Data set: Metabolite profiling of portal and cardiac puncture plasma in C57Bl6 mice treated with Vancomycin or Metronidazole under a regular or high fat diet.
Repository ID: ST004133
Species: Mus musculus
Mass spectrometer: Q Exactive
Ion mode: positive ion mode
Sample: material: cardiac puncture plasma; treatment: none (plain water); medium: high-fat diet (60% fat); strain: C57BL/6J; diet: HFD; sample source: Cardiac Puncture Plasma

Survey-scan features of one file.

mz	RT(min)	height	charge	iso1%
778.531	6.68	3.6e5	1	51
793.548	6.68	1.7e5	-	-
768.547	6.68	6.3e5	1	38
87.172	6.69	4.4e5	-	-
196.141	6.69	2.0e5	-	-
742.570	6.70	5.4e5	1	51
301.119	6.70	2.6e5	-	-
362.295	6.70	1.9e5	-	-
87.174	6.70	1.7e6	-	-
87.172	6.70	1.0e6	-	-
754.531	6.71	4.6e5	1	54
196.897	6.71	2.4e5	-	-
87.733	6.71	2.3e5	-	-
429.315	6.71	2.6e6	1	24
196.646	6.71	6.4e5	-	-
117.065	6.71	2.6e5	-	-
787.498	6.71	2.4e5	-	-
84.282	6.72	2.0e6	-	-
87.619	6.72	5.3e5	-	-
771.600	6.72	2.5e5	-	-
84.393	6.72	1.7e6	-	-
770.561	6.72	8.5e5	1	47
87.622	6.72	5.4e5	-	-
84.505	6.72	4.1e5	-	-
85.840	6.73	1.7e5	-	-
209.091	6.73	4.3e5	-	-
425.343	6.73	2.7e5	-	-
84.507	6.74	1.7e6	-	-
84.617	6.74	2.8e5	-	-
84.059	6.74	2.7e5	-	-
159.974	6.74	1.8e5	-	-
424.339	6.74	9.7e5	-	-
759.636	6.75	1.0e6	-	-
759.623	6.75	6.1e5	-	-
639.897	6.75	1.8e5	-	-
184.072	6.75	1.4e6	-	-
379.129	6.75	1.7e5	-	-
84.507	6.76	2.1e6	-	-
84.730	6.76	1.8e5	-	-
759.453	6.76	1.7e5	-	-
270.216	6.76	1.7e5	-	-
84.619	6.76	1.0e6	-	-
189.639	6.76	8.5e5	2	19
189.889	6.76	3.3e5	-	-
770.053	6.76	2.0e5	-	-
425.284	6.77	2.2e5	-	-
84.507	6.78	2.2e6	-	-
84.617	6.78	5.3e5	-	-
744.547	6.78	2.0e6	1	36
781.045	6.78	2.3e5	-	-
761.651	6.78	2.2e5	-	-
639.907	6.78	1.7e5	-	-
744.584	6.79	1.8e6	1	50
746.562	6.79	1.6e6	1	39
782.051	6.79	2.2e5	-	-
730.532	6.79	2.4e6	1	47
81.616	6.79	1.3e6	-	-
748.576	6.79	8.6e5	-	-
81.615	6.79	7.8e5	-	-
84.731	6.79	3.0e5	-	-
81.393	6.79	2.8e5	-	-
755.532	6.79	2.0e5	-	-
206.091	6.80	9.9e5	-	-
718.567	6.80	6.7e5	1	53
769.550	6.80	2.8e5	-	-
380.253	6.80	2.6e5	-	-
246.077	6.80	1.8e5	-	-
398.323	6.80	1.4e6	1	25
564.355	6.80	6.4e5	1	31
309.178	6.80	3.6e5	-	-
81.727	6.80	3.2e5	-	-
776.607	6.80	2.8e5	1	55
794.559	6.80	1.9e5	-	-
768.542	6.80	1.9e5	2	67
216.112	6.80	1.8e5	-	-
166.085	6.81	2.6e6	-	-
234.097	6.81	6.9e5	-	-
232.081	6.81	5.8e5	-	-
791.627	6.81	5.8e5	1	32
81.728	6.81	5.4e5	-	-
228.073	6.81	5.0e5	-	-
749.580	6.81	3.7e5	1	36
774.556	6.81	3.0e5	1	69
774.628	6.81	2.7e5	-	-
768.580	6.81	2.0e5	1	54
704.516	6.81	2.0e5	1	46
382.269	6.81	1.8e5	-	-
90.976	6.81	1.7e5	-	-
204.075	6.81	1.7e5	-	-
720.547	6.81	7.8e5	1	40
158.091	6.82	2.1e6	1	8
226.057	6.82	1.8e5	-	-
254.063	6.82	3.1e5	-	-
706.532	6.82	2.0e6	1	48
720.583	6.82	1.7e6	1	40
648.375	6.82	1.2e6	1	36
88.075	6.82	3.8e5	-	-
192.084	6.82	2.5e5	-	-
301.282	6.83	8.5e5	1	22
742.565	6.83	1.7e5	-	-
